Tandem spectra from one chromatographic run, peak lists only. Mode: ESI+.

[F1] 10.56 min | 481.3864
312.299 7
397.851 8
442.337 9
443.274 8
444.282 7
456.245 7
479.233 10
479.310 10
479.346 14
481.383 100

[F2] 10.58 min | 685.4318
86.097 5
123.116 4
125.105 5
170.085 5
289.119 4
491.349 11
611.365 7
614.307 5
683.412 7
685.433 100

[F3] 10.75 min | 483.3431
85.031 31
95.084 30
177.122 31
217.048 34
239.304 29
428.271 35
430.181 30
459.224 31
481.247 68
481.360 100

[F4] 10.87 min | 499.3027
96.089 11
146.064 11
245.151 11
295.186 12
340.315 12
404.800 11
462.263 12
468.369 14
483.354 11
499.301 100

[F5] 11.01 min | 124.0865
123.091 18
124.039 43
124.086 100

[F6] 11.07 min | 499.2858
143.072 8
177.053 32
195.830 10
202.063 9
216.134 9
450.738 10
461.414 9
480.282 11
496.323 9
499.285 100

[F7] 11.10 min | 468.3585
186.065 9
191.110 9
386.772 6
399.247 7
423.962 7
443.255 7
449.291 9
466.377 7
466.532 6
468.357 100

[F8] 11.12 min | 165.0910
83.062 6
84.046 7
107.965 6
120.082 7
123.093 5
124.088 22
125.078 6
137.097 17
162.005 5
165.090 100

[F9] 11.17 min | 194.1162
81.073 13
135.042 52
135.091 12
136.047 11
140.948 11
194.114 100

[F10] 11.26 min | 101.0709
82.067 7
98.008 19
101.072 100

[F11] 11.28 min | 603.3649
267.230 7
286.183 4
567.434 4
599.895 4
600.436 4
601.339 5
601.408 5
601.465 10
601.603 4
603.363 100

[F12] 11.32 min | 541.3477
174.123 7
184.819 8
264.278 14
374.304 6
375.780 7
439.377 8
538.379 6
539.323 15
539.364 13
541.353 100

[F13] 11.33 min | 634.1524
167.054 7
175.990 7
226.050 7
355.058 9
373.102 10
375.097 8
631.441 9
631.515 9
632.519 8
634.146 100

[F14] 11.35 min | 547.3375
171.135 3
257.078 4
286.252 4
319.209 3
343.255 4
464.682 4
544.400 4
545.374 4
545.406 8
547.338 100

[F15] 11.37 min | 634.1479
135.117 14
226.043 14
299.058 23
355.075 13
357.059 20
358.060 18
630.520 12
631.396 20
631.500 19
634.154 100

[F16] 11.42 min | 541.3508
186.946 3
234.085 11
235.086 3
282.277 5
301.270 3
523.452 5
538.326 4
538.382 4
539.417 3
541.346 100

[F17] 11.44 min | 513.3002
86.100 2
202.095 2
441.196 2
457.233 4
510.357 2
510.419 2
510.526 2
510.844 2
511.375 2
513.298 100

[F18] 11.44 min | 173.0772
117.057 7
130.062 7
151.939 15
156.099 9
173.078 100

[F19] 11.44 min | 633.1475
111.112 13
170.999 13
243.068 13
357.057 29
371.095 14
372.104 23
373.099 16
447.111 16
631.466 19
633.149 100

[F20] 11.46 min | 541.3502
175.071 7
188.105 4
234.086 16
235.092 9
264.267 4
300.293 6
346.751 4
538.311 6
539.366 4
541.349 100

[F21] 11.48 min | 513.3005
126.137 2
140.065 3
201.088 2
218.923 2
279.227 2
457.236 4
469.326 3
490.338 2
511.352 2
513.300 100

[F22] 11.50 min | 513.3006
87.043 4
90.979 5
199.112 4
233.142 4
285.200 5
378.329 5
403.370 5
457.263 5
511.381 4
513.297 100

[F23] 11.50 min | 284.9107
158.127 34
187.121 40
203.891 33
212.885 35
230.882 48
238.878 46
261.897 100
262.905 60
265.067 41
279.903 45

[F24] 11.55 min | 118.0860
105.072 6
118.085 100

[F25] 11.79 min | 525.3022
106.062 6
143.086 6
233.061 6
469.240 16
522.525 9
522.560 11
523.403 9
523.563 18
523.602 9
525.300 100

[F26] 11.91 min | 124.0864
116.972 3
124.086 100

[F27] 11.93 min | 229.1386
130.084 5
142.977 6
145.074 9
145.939 7
145.958 14
184.890 14
186.982 14
204.032 7
211.122 9
229.139 100

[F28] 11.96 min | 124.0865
106.026 2
124.087 100

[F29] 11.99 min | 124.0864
116.970 2
124.086 100

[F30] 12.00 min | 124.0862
116.964 1
124.086 100

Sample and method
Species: Mus musculus
Instrument: maXis
Preparation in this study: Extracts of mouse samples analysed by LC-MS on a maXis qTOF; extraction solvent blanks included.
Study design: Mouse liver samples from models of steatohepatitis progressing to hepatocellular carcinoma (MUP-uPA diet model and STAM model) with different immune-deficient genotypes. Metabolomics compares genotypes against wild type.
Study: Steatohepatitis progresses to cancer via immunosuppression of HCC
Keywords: HCC, NAFLD, NASH
Accession: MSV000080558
